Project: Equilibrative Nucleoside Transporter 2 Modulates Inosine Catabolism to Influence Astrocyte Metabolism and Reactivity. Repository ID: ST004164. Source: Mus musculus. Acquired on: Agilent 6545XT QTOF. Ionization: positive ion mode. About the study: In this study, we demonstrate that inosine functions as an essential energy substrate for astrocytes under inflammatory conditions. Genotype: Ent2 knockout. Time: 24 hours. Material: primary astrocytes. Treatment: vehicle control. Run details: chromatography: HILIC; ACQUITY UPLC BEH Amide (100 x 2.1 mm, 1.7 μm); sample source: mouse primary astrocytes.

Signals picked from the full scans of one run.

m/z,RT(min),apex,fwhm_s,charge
695.357,0.80,1.7e4,2,1
659.285,0.80,2.5e3,2,1
675.259,0.80,2.4e3,2,1
654.331,0.81,2.9e4,2,1
589.326,0.81,9.1e3,2,1
637.304,0.81,3.5e3,2,1
531.273,0.82,6.5e3,3,1
371.100,0.82,5.2e3,3,1
548.299,0.82,4.4e3,3,1
463.129,0.82,4.1e3,2,1
223.063,0.82,3.3e3,3,1
554.174,0.82,3.2e3,3,1
297.082,0.82,2.6e3,2,1
434.312,0.83,2.7e4,2,1
473.264,0.83,1.6e4,2,1
398.241,0.83,7.9e3,2,1
437.192,0.83,2.2e3,2,-
393.287,0.84,3.6e5,2,1
376.260,0.84,1.7e5,2,1
415.211,0.84,9.0e4,3,1
432.237,0.84,2.6e4,2,1
119.086,0.84,8.2e3,3,1
135.016,0.84,5.8e3,20,-
135.080,0.84,3.0e3,3,-
281.137,0.84,2.3e3,3,-
721.926,0.84,2.3e3,7,-
370.979,0.85,2.5e3,9,-
288.288,0.85,2.4e3,4,1
368.982,0.88,2.6e3,9,-
702.435,0.92,2.5e3,2,2
472.310,0.92,1.8e3,2,-
388.253,0.93,5.2e3,3,1
432.279,0.93,5.2e3,2,-
476.305,0.93,4.7e3,2,-
520.331,0.93,4.1e3,2,1
489.313,0.93,3.7e3,2,2
564.357,0.93,3.7e3,2,1
614.383,0.93,3.7e3,2,2
636.397,0.93,3.6e3,2,2
592.371,0.93,3.5e3,2,2
658.409,0.93,3.1e3,2,2
445.287,0.93,3.0e3,2,2
548.346,0.93,2.8e3,2,2
608.384,0.93,2.8e3,2,1
570.357,0.93,2.7e3,2,2
467.300,0.93,2.6e3,2,2
680.422,0.93,2.5e3,2,2
533.339,0.93,2.5e3,2,2
423.274,0.93,2.4e3,2,2
652.409,0.93,2.4e3,2,-
696.435,0.93,2.1e3,2,1
428.284,0.93,2.0e3,2,-
384.258,0.93,1.9e3,2,-
511.327,0.93,1.9e3,2,2
504.321,0.93,1.8e3,2,2
526.331,0.93,1.7e3,2,2
518.330,0.93,1.7e3,2,3
215.125,0.94,3.5e3,5,1
344.227,0.94,3.2e3,4,1
349.182,0.94,2.0e3,2,-
82.998,0.94,2.8e3,5,-
124.024,0.94,2.2e3,4,-
327.200,0.94,2.0e3,7,1
98.975,0.95,5.4e3,5,-
305.157,0.95,2.4e3,3,-
157.083,0.97,6.2e3,4,1
261.130,0.98,1.8e3,7,-
224.128,0.99,5.8e3,10,1
118.086,0.99,2.7e3,16,-
215.223,0.99,1.7e3,7,-
217.104,1.03,2.4e3,7,-
181.026,1.12,2.6e3,14,-
283.174,1.14,3.3e3,5,1
314.991,1.14,8.4e3,4,-
195.123,1.14,4.5e3,5,1
239.148,1.14,4.3e3,4,1
227.175,1.14,2.9e3,4,-
187.053,1.14,2.8e3,4,-
257.971,1.14,2.6e3,5,-
157.096,1.14,2.5e3,5,-
312.977,1.15,1.1e5,4,1
344.019,1.15,1.8e4,3,1
136.062,1.15,2.1e3,5,-
298.096,1.16,6.5e3,4,-
157.083,1.24,2.4e4,4,1
121.089,1.24,3.1e3,4,-
97.065,1.24,2.1e3,9,-
231.026,1.26,1.5e6,5,1
199.984,1.26,5.9e5,7,1
122.097,1.26,2.8e5,4,1
156.139,1.26,1.1e5,4,1
174.004,1.26,8.4e4,6,1
142.962,1.26,4.1e4,6,1
253.008,1.26,3.9e4,4,1
136.112,1.26,3.4e4,4,1
116.016,1.26,2.7e4,6,-
116.107,1.26,2.3e4,5,1
116.983,1.26,1.3e4,6,1
84.974,1.26,6.3e3,6,-
386.156,1.26,3.6e3,3,1
